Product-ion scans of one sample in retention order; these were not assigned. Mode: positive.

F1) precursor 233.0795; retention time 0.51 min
BEGIN PEAKS
#1 84.9597:22
#2 90.9525:5
#3 105.0410:5
#4 118.9484:6
#5 125.9843:9
#6 126.9814:6
#7 144.9583:7
#8 145.0156:5
#9 164.0331:5
#10 164.9874:5
#11 165.0079:6
#12 171.9611:6
#13 193.0046:12
#14 233.0812:100
END PEAKS

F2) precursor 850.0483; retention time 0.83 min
BEGIN PEAKS
#1 153.0226:6
#2 154.9940:4
#3 174.8776:4
#4 227.9284:11
#5 228.9094:6
#6 236.9626:6
#7 238.7787:4
#8 245.9352:5
#9 247.0149:4
#10 248.9181:6
#11 675.9880:6
#12 808.0082:100
#13 809.0032:21
#14 850.0440:11
END PEAKS

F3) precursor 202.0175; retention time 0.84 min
BEGIN PEAKS
#1 84.9621:16
#2 89.9418:26
#3 102.9479:17
#4 113.9641:49
#5 118.9431:60
#6 130.9696:14
#7 131.0048:19
#8 133.9495:13
#9 136.9542:50
#10 141.9587:61
#11 142.9782:22
#12 155.9923:14
#13 159.9680:100
#14 161.0171:18
END PEAKS

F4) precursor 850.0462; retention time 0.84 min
BEGIN PEAKS
#1 155.9829:7
#2 192.0018:7
#3 228.9101:24
#4 243.9445:9
#5 246.9185:9
#6 248.9151:8
#7 339.9503:7
#8 634.7753:8
#9 646.8406:9
#10 674.9949:7
#11 675.9933:14
#12 693.9860:8
#13 808.0014:100
#14 809.0159:21
END PEAKS

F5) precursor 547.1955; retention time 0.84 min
BEGIN PEAKS
#1 188.9157:6
#2 193.9476:10
#3 196.8745:7
#4 227.9086:6
#5 233.0785:14
#6 239.0397:8
#7 273.0362:6
#8 286.1319:7
#9 337.1060:100
#10 338.0766:9
#11 338.1130:16
#12 339.1182:6
#13 378.1372:9
#14 404.0485:6
END PEAKS

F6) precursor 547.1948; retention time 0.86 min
BEGIN PEAKS
#1 149.0648:10
#2 152.9165:9
#3 227.9680:9
#4 263.8790:8
#5 294.9915:12
#6 306.9857:9
#7 337.1062:100
#8 338.1093:11
#9 378.9507:10
#10 407.4302:10
#11 421.0293:11
#12 425.9964:8
#13 440.2398:8
#14 534.7827:8
END PEAKS

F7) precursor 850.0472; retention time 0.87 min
BEGIN PEAKS
#1 195.9555:7
#2 215.0438:8
#3 236.9624:12
#4 287.9774:8
#5 289.9587:7
#6 396.4522:7
#7 434.7876:7
#8 471.9569:8
#9 556.3260:7
#10 655.9738:11
#11 675.9689:9
#12 808.0013:100
#13 808.9944:20
#14 850.0469:10
END PEAKS

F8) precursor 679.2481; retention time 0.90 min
BEGIN PEAKS
#1 149.0604:18
#2 164.0793:26
#3 220.9633:18
#4 234.8185:25
#5 236.8246:17
#6 322.3220:15
#7 327.9619:20
#8 337.1027:100
#9 338.1062:24
#10 347.0712:15
#11 365.1381:69
#12 366.1439:22
#13 374.8885:22
#14 414.8764:15
END PEAKS

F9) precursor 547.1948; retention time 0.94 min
BEGIN PEAKS
#1 98.9756:9
#2 133.9725:16
#3 276.9512:9
#4 336.8822:8
#5 337.1042:100
#6 338.1051:22
#7 365.1335:16
#8 369.9794:9
#9 381.0118:8
#10 397.9178:14
#11 399.4606:9
#12 446.0201:10
#13 452.0009:8
#14 528.0065:9
END PEAKS

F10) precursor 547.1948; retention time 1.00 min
BEGIN PEAKS
#1 201.9797:10
#2 233.0791:26
#3 291.0547:11
#4 307.0321:12
#5 317.0946:12
#6 326.1004:9
#7 330.9664:8
#8 337.1056:100
#9 338.1138:21
#10 361.1895:8
#11 364.8643:10
#12 367.9012:12
#13 417.0323:9
#14 438.9813:8
END PEAKS

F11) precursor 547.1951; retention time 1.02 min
BEGIN PEAKS
#1 128.9901:10
#2 184.8577:11
#3 197.0151:12
#4 232.8748:11
#5 233.0833:21
#6 311.9318:11
#7 337.1083:100
#8 338.1066:11
#9 339.1203:14
#10 341.9353:12
#11 367.4370:11
#12 372.1056:12
#13 404.3183:11
#14 427.9557:11
END PEAKS

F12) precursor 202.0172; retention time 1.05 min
BEGIN PEAKS
#1 84.9587:30
#2 87.9469:20
#3 97.9704:33
#4 98.9399:18
#5 99.0814:20
#6 136.9528:40
#7 141.9619:44
#8 142.9857:38
#9 153.9867:33
#10 159.9718:100
#11 160.9739:24
#12 182.9523:25
#13 184.9730:19
#14 185.1198:19
END PEAKS

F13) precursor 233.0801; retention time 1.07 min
BEGIN PEAKS
#1 84.9589:77
#2 99.0840:11
#3 100.9686:15
#4 118.9432:12
#5 144.9593:29
#6 145.0189:18
#7 145.9876:10
#8 162.9697:25
#9 165.0081:16
#10 174.9937:12
#11 176.9776:11
#12 180.9693:12
#13 208.9758:31
#14 233.0773:100
END PEAKS

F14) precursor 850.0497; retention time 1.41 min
BEGIN PEAKS
#1 225.9301:8
#2 227.9314:6
#3 245.9423:11
#4 317.9440:8
#5 319.9323:8
#6 341.9362:6
#7 347.9914:6
#8 473.3549:9
#9 543.9538:12
#10 583.9777:11
#11 675.9796:11
#12 685.2475:6
#13 808.0092:100
#14 809.0085:23
END PEAKS

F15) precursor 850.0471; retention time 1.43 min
BEGIN PEAKS
#1 245.9391:15
#2 248.9180:5
#3 265.0189:4
#4 269.9130:6
#5 348.8070:6
#6 355.0258:4
#7 563.9639:5
#8 583.9735:4
#9 624.9445:7
#10 675.9781:11
#11 676.9876:4
#12 808.0005:100
#13 808.9916:16
#14 850.0432:5
END PEAKS

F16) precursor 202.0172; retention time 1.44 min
BEGIN PEAKS
#1 84.9594:43
#2 109.0952:13
#3 113.9657:41
#4 118.9416:15
#5 125.9749:16
#6 128.9396:13
#7 134.9384:17
#8 135.0671:15
#9 141.9583:42
#10 143.0039:36
#11 159.9704:100
#12 175.9700:16
#13 178.9934:19
#14 181.0423:15
END PEAKS

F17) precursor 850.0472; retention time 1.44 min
BEGIN PEAKS
#1 175.9935:7
#2 185.9502:9
#3 236.9625:9
#4 245.9374:7
#5 248.9156:6
#6 380.8909:6
#7 449.9783:7
#8 460.9772:6
#9 543.9619:8
#10 675.9775:11
#11 694.0078:6
#12 808.0014:100
#13 809.0152:20
#14 850.0463:8
END PEAKS

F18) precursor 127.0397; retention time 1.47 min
BEGIN PEAKS
#1 84.9589:100
#2 102.9479:11
#3 109.0323:11
#4 109.0586:10
#5 110.9687:11
#6 116.0012:16
#7 127.0418:50
END PEAKS

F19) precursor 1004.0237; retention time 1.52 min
BEGIN PEAKS
#1 83.0620:16
#2 132.9891:15
#3 225.9297:11
#4 277.9268:11
#5 420.8576:13
#6 426.9543:11
#7 489.0009:14
#8 540.5254:18
#9 612.8511:16
#10 647.8984:12
#11 906.7970:11
#12 943.9885:100
#13 944.9866:14
#14 945.9873:11
END PEAKS

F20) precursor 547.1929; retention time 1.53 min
BEGIN PEAKS
#1 141.0115:7
#2 170.9632:11
#3 204.0744:10
#4 232.8220:7
#5 233.0856:35
#6 234.0776:16
#7 240.9048:9
#8 251.9230:7
#9 329.9924:7
#10 337.1075:100
#11 338.1125:19
#12 346.9964:12
#13 395.9005:7
#14 451.5030:7
END PEAKS

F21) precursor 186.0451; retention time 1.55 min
BEGIN PEAKS
#1 84.9591:100
#2 99.9745:11
#3 100.9966:11
#4 102.9742:10
#5 115.9520:10
#6 118.9696:12
#7 126.0535:13
#8 141.9583:10
#9 143.9999:11
#10 159.9714:16
#11 161.0181:12
#12 162.0216:13
#13 169.0871:12
#14 179.9794:10
END PEAKS

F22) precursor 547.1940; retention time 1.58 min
BEGIN PEAKS
#1 138.9154:13
#2 224.8882:7
#3 233.0771:44
#4 234.0798:8
#5 241.9545:8
#6 285.8639:7
#7 310.1453:9
#8 334.9920:6
#9 337.0600:9
#10 337.1064:100
#11 338.0808:7
#12 338.1138:13
#13 342.9961:8
#14 409.0059:8
END PEAKS

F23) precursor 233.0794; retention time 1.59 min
BEGIN PEAKS
#1 84.9602:20
#2 105.0316:7
#3 116.9622:7
#4 125.9842:10
#5 131.0054:8
#6 144.9615:12
#7 162.9626:7
#8 163.0260:7
#9 165.0053:11
#10 186.0479:9
#11 192.9682:7
#12 203.9983:8
#13 208.9734:13
#14 233.0807:100
END PEAKS

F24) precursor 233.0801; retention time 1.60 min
BEGIN PEAKS
#1 84.9592:8
#2 102.9710:8
#3 114.9819:6
#4 143.9982:6
#5 155.1077:6
#6 162.9691:14
#7 174.9812:5
#8 181.0452:14
#9 186.0063:6
#10 186.0428:7
#11 193.0046:7
#12 208.9647:5
#13 223.0090:7
#14 233.0810:100
END PEAKS

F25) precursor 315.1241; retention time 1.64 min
BEGIN PEAKS
#1 105.0332:24
#2 106.0368:2
#3 149.0609:100
#4 150.0644:12
END PEAKS

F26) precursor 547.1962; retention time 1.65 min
BEGIN PEAKS
#1 96.0700:8
#2 144.0888:12
#3 174.9431:14
#4 233.0843:14
#5 242.8807:9
#6 262.1162:10
#7 305.6921:14
#8 309.9486:10
#9 324.7887:14
#10 331.2162:14
#11 337.1020:100
#12 338.1042:26
#13 345.8620:10
#14 379.9436:12
END PEAKS

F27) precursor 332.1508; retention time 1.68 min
BEGIN PEAKS
#1 77.0400:3
#2 105.0336:14
#3 149.0609:100
#4 150.0627:12
#5 156.8955:2
#6 264.0827:2
END PEAKS

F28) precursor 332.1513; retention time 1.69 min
BEGIN PEAKS
#1 104.9156:2
#2 105.0337:27
#3 146.9988:2
#4 149.0610:100
#5 150.0617:15
#6 180.8868:2
#7 245.0469:3
#8 278.9487:2
END PEAKS

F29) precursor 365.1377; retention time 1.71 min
BEGIN PEAKS
#1 96.0789:6
#2 140.9870:5
#3 148.9912:6
#4 177.0135:6
#5 182.9753:5
#6 184.0144:5
#7 243.0991:6
#8 245.1093:5
#9 264.8771:5
#10 292.9387:6
#11 319.1982:7
#12 337.2083:11
#13 355.0938:5
#14 365.1373:100
END PEAKS

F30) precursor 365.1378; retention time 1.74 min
BEGIN PEAKS
#1 105.0404:5
#2 130.8888:4
#3 174.9026:4
#4 180.9942:5
#5 187.0040:6
#6 208.9674:4
#7 221.0276:5
#8 243.0991:11
#9 271.0681:4
#10 294.9573:4
#11 305.2411:4
#12 335.0697:7
#13 349.3171:3
#14 365.1365:100
END PEAKS

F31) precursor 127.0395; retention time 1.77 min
BEGIN PEAKS
#1 84.9600:100
#2 85.9634:7
#3 102.9688:4
#4 109.0315:18
#5 110.9759:11
#6 118.0355:13
#7 120.9823:13
#8 125.0227:11
#9 127.0413:77
END PEAKS

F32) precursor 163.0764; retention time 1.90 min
BEGIN PEAKS
#1 79.0001:4
#2 84.9603:100
#3 85.9559:7
#4 86.9531:5
#5 102.9733:18
#6 105.0338:29
#7 106.0382:6
#8 116.9489:3
#9 120.9623:5
#10 122.1001:9
#11 125.9936:5
#12 145.0145:7
#13 163.0781:51
END PEAKS

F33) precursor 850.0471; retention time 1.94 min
BEGIN PEAKS
#1 106.9668:5
#2 183.9527:6
#3 215.9695:11
#4 227.9323:8
#5 245.9320:6
#6 249.0505:5
#7 298.9234:5
#8 523.9408:5
#9 543.9590:6
#10 597.4819:5
#11 675.9829:14
#12 807.9329:6
#13 808.0038:100
#14 809.0012:12
END PEAKS

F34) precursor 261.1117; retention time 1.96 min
BEGIN PEAKS
#1 81.9944:53
#2 84.9608:54
#3 112.9903:59
#4 128.9853:73
#5 141.9344:78
#6 143.0009:100
#7 146.9949:59
#8 169.0148:58
#9 172.9422:78
#10 172.9574:63
#11 176.9445:68
#12 205.0386:58
#13 216.1067:49
#14 231.9564:75
END PEAKS

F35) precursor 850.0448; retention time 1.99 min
BEGIN PEAKS
#1 204.9033:5
#2 225.9302:9
#3 226.9080:5
#4 227.9237:15
#5 245.9373:13
#6 247.9316:5
#7 278.9706:4
#8 299.9290:6
#9 335.0081:4
#10 336.8188:5
#11 359.9443:4
#12 675.9484:4
#13 808.0020:100
#14 809.0064:17
END PEAKS

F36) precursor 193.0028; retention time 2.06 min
BEGIN PEAKS
#1 84.0147:16
#2 84.9588:57
#3 123.9622:15
#4 124.9643:20
#5 128.9883:30
#6 137.0110:21
#7 147.0017:28
#8 148.9933:15
#9 152.9552:15
#10 164.9853:30
#11 165.0556:21
#12 167.0225:17
#13 174.0163:15
#14 193.0028:100
END PEAKS

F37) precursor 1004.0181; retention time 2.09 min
BEGIN PEAKS
#1 80.9493:6
#2 84.0765:7
#3 229.9223:9
#4 291.9350:7
#5 439.5275:9
#6 498.9456:7
#7 572.0071:8
#8 642.1406:6
#9 687.7957:7
#10 713.9665:8
#11 881.9758:6
#12 944.0008:100
#13 944.9938:22
#14 976.5864:8
END PEAKS

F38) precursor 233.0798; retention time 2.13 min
BEGIN PEAKS
#1 84.9593:76
#2 105.0313:25
#3 125.9892:32
#4 162.0120:9
#5 163.0316:11
#6 169.1635:8
#7 179.0231:8
#8 182.9880:8
#9 183.0176:7
#10 184.0211:8
#11 190.9617:15
#12 193.0000:14
#13 196.0705:8
#14 233.0818:100
END PEAKS

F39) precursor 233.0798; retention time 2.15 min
BEGIN PEAKS
#1 84.9594:47
#2 88.9519:14
#3 113.9657:13
#4 128.9858:12
#5 144.0011:11
#6 162.0061:12
#7 162.9717:11
#8 163.0275:20
#9 168.9307:12
#10 180.9822:12
#11 190.9706:17
#12 195.9050:11
#13 208.9710:12
#14 233.0791:100
END PEAKS

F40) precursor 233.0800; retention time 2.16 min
BEGIN PEAKS
#1 84.9598:43
#2 100.9943:8
#3 102.9707:15
#4 113.9328:8
#5 125.9857:11
#6 143.9971:15
#7 144.9599:16
#8 146.9940:11
#9 158.9312:9
#10 165.0087:17
#11 181.0355:10
#12 193.0013:14
#13 197.0322:11
#14 233.0823:100
END PEAKS

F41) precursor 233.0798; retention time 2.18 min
BEGIN PEAKS
#1 84.9605:68
#2 100.9707:12
#3 125.9699:9
#4 129.0558:9
#5 143.9982:23
#6 144.9581:12
#7 162.9718:10
#8 163.0338:15
#9 165.0072:8
#10 174.9834:10
#11 197.0088:8
#12 208.9709:11
#13 215.0379:8
#14 233.0815:100
END PEAKS

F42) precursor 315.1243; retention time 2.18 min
BEGIN PEAKS
#1 105.0338:39
#2 149.0607:100
#3 150.0645:12
#4 303.1535:2
END PEAKS

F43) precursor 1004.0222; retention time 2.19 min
BEGIN PEAKS
#1 84.0826:16
#2 86.0972:16
#3 177.0067:14
#4 338.1344:15
#5 458.0146:16
#6 472.2679:13
#7 548.5117:13
#8 578.8596:14
#9 683.9442:16
#10 776.1704:12
#11 943.6882:16
#12 943.9951:100
#13 944.9871:31
#14 945.9842:14
END PEAKS

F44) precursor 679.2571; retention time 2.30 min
BEGIN PEAKS
#1 149.0652:13
#2 163.0718:14
#3 180.9101:9
#4 238.8687:9
#5 337.1070:79
#6 365.1349:100
#7 366.1462:53
#8 449.0091:9
#9 464.9240:11
#10 469.5424:10
#11 537.8300:9
#12 557.1661:16
#13 566.9373:9
#14 604.1281:12
END PEAKS

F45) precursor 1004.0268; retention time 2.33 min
BEGIN PEAKS
#1 84.0784:34
#2 84.9568:25
#3 229.9188:16
#4 368.8572:14
#5 446.9911:21
#6 451.4213:21
#7 496.3661:13
#8 677.9592:17
#9 714.7842:17
#10 716.3635:14
#11 765.8037:14
#12 840.8649:18
#13 943.9941:100
#14 986.5069:13
END PEAKS

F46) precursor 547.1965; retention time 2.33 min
BEGIN PEAKS
#1 141.0210:7
#2 163.0579:7
#3 184.0199:10
#4 190.9309:7
#5 233.0773:43
#6 337.1047:100
#7 338.0764:8
#8 338.1159:12
#9 344.9389:7
#10 406.0349:8
#11 415.4958:8
#12 434.1244:8
#13 443.0934:8
#14 489.0279:8
END PEAKS

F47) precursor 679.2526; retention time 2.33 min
BEGIN PEAKS
#1 218.9411:16
#2 228.9420:14
#3 291.8396:13
#4 337.1187:19
#5 338.1002:23
#6 339.1043:16
#7 362.7812:12
#8 365.1377:100
#9 366.1399:56
#10 409.0678:13
#11 421.0992:13
#12 486.4694:12
#13 554.8262:11
#14 610.8754:13
END PEAKS

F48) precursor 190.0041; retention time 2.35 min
BEGIN PEAKS
#1 84.9593:100
#2 88.9869:11
#3 100.9298:14
#4 114.9555:17
#5 130.0127:14
#6 134.0207:14
#7 138.9871:13
#8 143.9982:15
#9 144.9304:15
#10 144.9548:14
#11 148.9761:18
#12 153.0469:13
#13 162.9660:21
#14 163.0383:15
END PEAKS

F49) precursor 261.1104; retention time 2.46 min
BEGIN PEAKS
#1 84.9598:11
#2 105.0315:11
#3 118.9397:14
#4 143.9982:12
#5 153.0084:12
#6 153.9583:12
#7 154.9403:12
#8 160.9925:26
#9 177.0219:16
#10 191.1008:14
#11 203.0555:11
#12 236.9877:11
#13 245.2308:12
#14 261.1123:100
END PEAKS

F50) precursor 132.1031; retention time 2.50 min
BEGIN PEAKS
#1 86.0977:100
#2 86.9715:7
#3 87.1012:8
#4 93.0215:15
#5 104.0118:8
#6 108.0347:9
#7 113.9621:18
#8 114.0564:7
#9 116.9971:5
#10 120.1145:4
#11 132.1030:20
END PEAKS

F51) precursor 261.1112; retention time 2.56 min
BEGIN PEAKS
#1 86.0976:15
#2 113.9596:13
#3 116.0747:12
#4 131.0026:17
#5 152.0808:11
#6 160.9918:12
#7 161.0125:11
#8 166.9652:12
#9 174.1652:12
#10 176.9890:17
#11 185.0108:11
#12 230.0700:17
#13 233.0259:13
#14 261.1120:100
END PEAKS

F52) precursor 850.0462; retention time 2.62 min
BEGIN PEAKS
#1 227.9238:13
#2 248.9191:11
#3 340.9248:10
#4 359.9466:13
#5 386.9093:10
#6 472.0683:10
#7 523.9664:12
#8 631.4375:10
#9 651.9021:10
#10 675.9919:19
#11 807.9991:100
#12 808.9556:11
#13 809.0092:14
#14 850.0571:26
END PEAKS

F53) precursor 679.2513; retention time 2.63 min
BEGIN PEAKS
#1 101.1015:6
#2 175.0334:6
#3 186.0054:7
#4 205.1031:6
#5 235.7472:6
#6 244.9609:7
#7 337.1093:47
#8 343.0328:6
#9 365.1360:100
#10 366.1467:25
#11 367.1461:6
#12 435.9485:6
#13 522.9810:6
#14 637.5371:11
END PEAKS

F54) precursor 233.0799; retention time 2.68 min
BEGIN PEAKS
#1 84.9582:6
#2 105.0336:6
#3 117.0421:11
#4 117.9630:9
#5 125.9847:7
#6 127.0728:6
#7 131.9753:7
#8 178.0890:7
#9 187.0076:7
#10 188.0597:6
#11 190.9834:6
#12 223.0532:8
#13 224.9901:7
#14 233.0817:100
END PEAKS

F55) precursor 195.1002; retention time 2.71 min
BEGIN PEAKS
#1 101.9871:13
#2 105.0374:17
#3 123.0388:10
#4 135.0434:60
#5 136.0498:11
#6 138.0685:12
#7 160.9963:11
#8 166.0140:15
#9 169.0780:11
#10 171.0215:11
#11 179.1075:11
#12 183.9388:14
#13 189.0039:10
#14 195.1018:100
END PEAKS

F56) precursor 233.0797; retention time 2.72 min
BEGIN PEAKS
#1 77.0399:8
#2 102.9682:9
#3 105.0317:10
#4 143.0757:7
#5 148.9951:7
#6 161.0277:9
#7 163.0298:7
#8 174.9931:7
#9 175.0742:7
#10 191.0328:8
#11 192.0513:7
#12 209.0629:10
#13 215.0160:10
#14 233.0810:100
END PEAKS

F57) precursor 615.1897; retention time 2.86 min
BEGIN PEAKS
#1 301.0756:19
#2 337.1061:100
#3 338.1110:18
#4 613.3405:6
END PEAKS

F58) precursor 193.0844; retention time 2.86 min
BEGIN PEAKS
#1 80.9854:13
#2 92.9004:10
#3 99.0058:13
#4 119.9454:13
#5 123.9646:14
#6 126.0438:23
#7 128.9763:18
#8 131.0011:12
#9 131.9509:10
#10 136.0654:17
#11 146.0647:13
#12 146.1024:14
#13 169.1061:12
#14 193.0830:100
END PEAKS

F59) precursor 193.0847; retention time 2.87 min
BEGIN PEAKS
#1 98.9865:12
#2 100.9925:11
#3 109.0334:13
#4 112.9925:12
#5 117.0835:8
#6 132.0040:14
#7 133.0690:9
#8 134.0603:9
#9 138.0184:14
#10 138.0416:15
#11 148.9875:10
#12 162.9135:12
#13 180.2266:9
#14 193.0851:100
END PEAKS

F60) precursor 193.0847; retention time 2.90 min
BEGIN PEAKS
#1 87.0805:9
#2 107.0525:9
#3 107.0872:10
#4 117.0739:13
#5 127.0085:9
#6 135.0438:19
#7 136.0059:9
#8 139.0750:10
#9 149.0152:16
#10 150.9986:10
#11 152.9773:8
#12 164.1200:7
#13 174.0005:7
#14 193.0854:100
END PEAKS

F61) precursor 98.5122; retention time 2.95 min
BEGIN PEAKS
#1 78.0003:57
#2 81.9361:12
#3 82.0001:19
#4 87.0030:100
#5 94.0278:30
#6 95.0251:25
#7 96.0116:52
END PEAKS

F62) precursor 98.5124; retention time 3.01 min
BEGIN PEAKS
#1 80.0474:19
#2 81.0699:16
#3 85.0243:19
#4 87.0030:100
#5 95.0118:32
#6 96.0096:76
#7 97.0096:20
END PEAKS

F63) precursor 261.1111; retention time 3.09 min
BEGIN PEAKS
#1 81.0728:11
#2 84.9646:10
#3 91.0560:18
#4 104.9635:10
#5 106.9978:10
#6 113.0591:10
#7 121.0713:13
#8 148.0485:19
#9 153.0800:14
#10 156.9694:10
#11 201.0128:12
#12 205.0401:11
#13 237.0790:10
#14 261.1098:100
END PEAKS

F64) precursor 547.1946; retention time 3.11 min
BEGIN PEAKS
#1 115.9578:2
#2 231.0765:2
#3 233.0801:17
#4 234.0797:4
#5 337.1067:100
#6 338.1104:25
#7 339.1158:3
#8 353.0876:2
END PEAKS

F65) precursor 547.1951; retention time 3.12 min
BEGIN PEAKS
#1 105.0348:3
#2 165.0372:3
#3 197.0131:3
#4 220.0067:2
#5 233.0796:14
#6 234.0808:5
#7 241.1027:3
#8 337.1066:100
#9 338.1087:27
#10 393.1919:3
#11 408.0523:4
#12 468.2800:3
#13 507.9963:3
#14 526.5141:7
END PEAKS

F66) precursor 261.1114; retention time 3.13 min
BEGIN PEAKS
#1 95.0848:9
#2 101.0622:12
#3 105.0342:10
#4 120.0363:12
#5 121.0998:9
#6 145.9630:9
#7 150.9706:9
#8 165.1275:11
#9 172.9930:9
#10 192.9963:9
#11 199.0941:9
#12 212.0267:13
#13 221.0853:11
#14 261.1112:100
END PEAKS

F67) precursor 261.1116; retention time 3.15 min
BEGIN PEAKS
#1 84.0457:11
#2 93.0745:10
#3 105.0357:22
#4 149.0187:12
#5 167.0264:11
#6 176.1172:12
#7 183.0300:14
#8 183.0675:13
#9 200.1013:13
#10 209.0379:17
#11 213.0346:11
#12 237.0269:10
#13 251.9368:11
#14 261.1133:100
END PEAKS

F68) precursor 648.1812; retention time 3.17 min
BEGIN PEAKS
#1 149.0603:5
#2 311.0812:3
#3 333.0640:100
#4 334.0645:31
#5 335.0656:29
#6 336.0596:7
#7 337.1053:89
#8 338.1095:14
#9 339.1155:5
END PEAKS

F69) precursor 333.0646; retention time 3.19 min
BEGIN PEAKS
#1 105.0342:23
#2 149.0612:100
#3 150.0625:4
#4 331.1734:2
#5 333.0654:55
END PEAKS

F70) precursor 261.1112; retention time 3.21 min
BEGIN PEAKS
#1 77.0376:9
#2 95.0847:10
#3 97.0662:9
#4 97.9923:18
#5 119.0006:9
#6 123.0781:11
#7 131.0040:12
#8 148.0564:9
#9 151.1078:11
#10 176.9976:14
#11 184.9574:9
#12 209.0721:12
#13 242.1934:11
#14 261.1127:100
END PEAKS

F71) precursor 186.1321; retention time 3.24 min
BEGIN PEAKS
#1 75.0270:31
#2 84.9593:51
#3 89.0120:18
#4 99.0605:26
#5 103.0599:19
#6 109.0648:26
#7 121.9656:20
#8 122.0133:24
#9 126.9612:18
#10 127.0938:45
#11 145.1046:22
#12 150.0256:19
#13 163.1150:100
#14 181.1282:37
END PEAKS

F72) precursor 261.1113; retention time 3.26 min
BEGIN PEAKS
#1 75.0247:10
#2 116.0044:12
#3 124.0007:10
#4 131.0035:9
#5 155.0385:9
#6 155.1137:19
#7 161.9878:13
#8 168.0616:11
#9 183.0939:12
#10 183.9685:9
#11 186.9861:11
#12 208.0027:9
#13 230.0783:12
#14 261.1108:100
END PEAKS

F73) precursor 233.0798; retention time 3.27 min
BEGIN PEAKS
#1 85.0279:4
#2 105.0341:13
#3 108.0919:6
#4 123.0767:5
#5 135.0822:4
#6 139.0725:5
#7 142.9638:5
#8 161.9989:5
#9 162.0601:6
#10 163.0294:4
#11 191.0850:4
#12 202.0168:5
#13 209.0296:4
#14 233.0819:100
END PEAKS

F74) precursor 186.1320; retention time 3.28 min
BEGIN PEAKS
#1 75.0260:17
#2 84.9624:23
#3 110.0663:9
#4 117.9801:11
#5 127.0747:9
#6 135.0460:9
#7 136.9516:11
#8 139.0063:9
#9 145.1102:23
#10 149.0740:11
#11 155.0157:9
#12 163.1160:100
#13 166.9827:9
#14 181.1286:22
END PEAKS

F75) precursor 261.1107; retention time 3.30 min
BEGIN PEAKS
#1 81.0676:7
#2 99.0414:6
#3 100.0780:7
#4 102.0947:6
#5 106.9988:6
#6 149.0507:6
#7 200.0981:24
#8 202.1894:6
#9 205.0447:13
#10 215.1001:6
#11 225.0380:7
#12 231.0282:6
#13 256.8574:6
#14 261.1118:100
END PEAKS

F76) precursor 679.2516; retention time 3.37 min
BEGIN PEAKS
#1 118.9606:8
#2 206.9023:7
#3 223.0600:12
#4 262.1196:7
#5 291.9195:6
#6 337.1024:39
#7 338.1102:10
#8 365.1359:100
#9 366.1393:15
#10 367.1431:11
#11 467.0141:7
#12 559.0190:8
#13 585.1726:7
#14 618.9753:7
END PEAKS

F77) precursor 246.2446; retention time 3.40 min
BEGIN PEAKS
#1 77.0390:7
#2 105.0351:14
#3 106.0846:8
#4 127.0744:16
#5 129.0231:8
#6 132.9743:6
#7 151.0089:11
#8 154.0052:12
#9 157.0209:8
#10 162.9735:8
#11 171.1959:7
#12 215.0363:10
#13 217.1385:8
#14 246.2408:100
END PEAKS

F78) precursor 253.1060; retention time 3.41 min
BEGIN PEAKS
#1 95.0159:25
#2 123.0423:100
#3 123.0775:25
#4 128.9880:18
#5 146.9952:18
#6 149.0125:22
#7 179.0663:47
#8 192.9966:20
#9 194.1220:21
#10 207.1602:22
#11 209.0695:21
#12 223.0989:19
#13 231.0237:21
#14 239.1248:20
END PEAKS

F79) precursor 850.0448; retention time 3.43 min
BEGIN PEAKS
#1 100.0003:8
#2 133.0739:8
#3 165.0576:8
#4 208.1051:7
#5 245.9397:9
#6 248.9221:11
#7 337.9701:7
#8 675.9916:20
#9 723.0053:8
#10 745.9779:8
#11 752.6846:10
#12 808.0017:100
#13 809.0223:19
#14 809.9876:11
END PEAKS

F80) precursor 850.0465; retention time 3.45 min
BEGIN PEAKS
#1 129.0999:6
#2 184.9632:6
#3 227.9254:13
#4 246.9208:5
#5 289.0628:6
#6 368.9880:6
#7 462.8139:5
#8 543.9708:6
#9 563.9848:8
#10 655.9975:6
#11 807.9993:100
#12 808.9969:14
#13 810.8339:5
#14 850.0464:8
END PEAKS

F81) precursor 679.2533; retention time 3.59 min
BEGIN PEAKS
#1 130.8807:7
#2 180.9540:7
#3 313.0422:8
#4 337.1044:42
#5 338.1092:20
#6 365.1408:100
#7 366.1369:17
#8 367.0291:10
#9 455.0193:11
#10 471.2028:7
#11 509.1537:7
#12 516.5170:8
#13 531.1220:11
#14 540.0220:8
END PEAKS

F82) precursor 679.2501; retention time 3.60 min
BEGIN PEAKS
#1 160.9957:7
#2 215.0219:6
#3 222.9382:6
#4 255.8996:6
#5 337.1074:100
#6 338.1064:15
#7 365.1400:95
#8 366.1403:35
#9 367.1049:6
#10 400.9754:7
#11 407.0374:8
#12 515.0112:7
#13 538.4203:6
#14 551.9409:6
END PEAKS

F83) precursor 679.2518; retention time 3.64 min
BEGIN PEAKS
#1 83.0205:6
#2 110.0692:6
#3 322.8150:7
#4 337.0652:8
#5 337.1055:84
#6 365.1380:100
#7 366.1088:9
#8 366.1400:13
#9 444.8578:6
#10 453.9594:6
#11 460.9643:8
#12 536.0169:6
#13 541.3117:7
#14 564.0076:6
END PEAKS

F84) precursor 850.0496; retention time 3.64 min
BEGIN PEAKS
#1 111.9763:9
#2 189.1644:9
#3 212.9177:11
#4 227.9292:14
#5 235.9789:8
#6 245.9404:17
#7 299.9247:20
#8 543.9379:10
#9 635.9643:10
#10 675.9757:22
#11 693.9940:16
#12 758.6484:9
#13 807.9991:100
#14 809.0090:12
END PEAKS

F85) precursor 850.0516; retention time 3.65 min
BEGIN PEAKS
#1 175.9897:8
#2 227.9289:8
#3 228.9102:10
#4 236.9778:8
#5 248.9327:8
#6 297.9336:8
#7 343.0018:7
#8 399.9704:9
#9 431.9494:9
#10 451.9539:7
#11 675.9932:12
#12 808.0038:100
#13 808.9996:19
#14 850.0476:13
END PEAKS

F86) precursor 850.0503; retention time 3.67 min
BEGIN PEAKS
#1 125.9925:13
#2 212.9139:13
#3 238.9603:13
#4 244.9277:12
#5 245.9353:16
#6 278.1416:12
#7 303.0853:16
#8 310.0948:13
#9 563.9632:13
#10 675.9713:12
#11 808.0009:100
#12 809.0048:12
#13 843.9275:13
#14 850.0585:30
END PEAKS

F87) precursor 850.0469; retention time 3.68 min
BEGIN PEAKS
#1 185.9509:9
#2 225.9389:10
#3 246.9205:20
#4 261.1122:9
#5 341.0606:11
#6 348.0161:9
#7 391.0567:8
#8 411.9385:11
#9 549.5242:9
#10 553.9951:9
#11 675.9874:16
#12 807.9979:100
#13 808.9976:14
#14 824.4351:9
END PEAKS

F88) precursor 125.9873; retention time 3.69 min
BEGIN PEAKS
#1 83.0359:15
#2 84.9601:100
#3 93.0206:12
#4 97.0339:9
#5 99.0051:9
#6 101.0159:6
#7 101.0322:11
#8 102.9747:17
#9 103.0289:3
#10 109.0271:7
#11 114.0078:10
#12 116.9324:8
#13 116.9687:4
#14 117.9590:3
END PEAKS

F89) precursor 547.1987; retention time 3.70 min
BEGIN PEAKS
#1 133.9713:16
#2 156.9485:13
#3 179.0040:15
#4 218.9548:11
#5 326.9803:19
#6 337.0671:15
#7 337.1075:100
#8 338.1219:22
#9 379.9194:11
#10 388.6852:10
#11 413.9439:11
#12 511.0984:11
#13 526.5195:21
#14 529.2679:13
END PEAKS

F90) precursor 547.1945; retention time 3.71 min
BEGIN PEAKS
#1 115.9623:6
#2 151.9683:5
#3 227.9250:5
#4 232.9087:6
#5 233.0778:13
#6 234.0852:5
#7 286.0742:6
#8 337.1066:100
#9 338.1194:11
#10 354.0291:6
#11 404.4837:6
#12 407.0614:10
#13 470.8711:7
#14 480.4558:6
END PEAKS

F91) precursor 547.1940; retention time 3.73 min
BEGIN PEAKS
#1 144.0444:5
#2 224.0744:5
#3 233.0757:11
#4 243.9349:5
#5 259.9797:6
#6 266.0765:6
#7 266.9731:5
#8 337.1058:100
#9 338.1103:29
#10 366.1425:8
#11 398.0540:5
#12 502.0892:5
#13 526.5232:5
#14 527.0062:6
END PEAKS

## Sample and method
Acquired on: maXis
Sample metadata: run type: blank
Dataset: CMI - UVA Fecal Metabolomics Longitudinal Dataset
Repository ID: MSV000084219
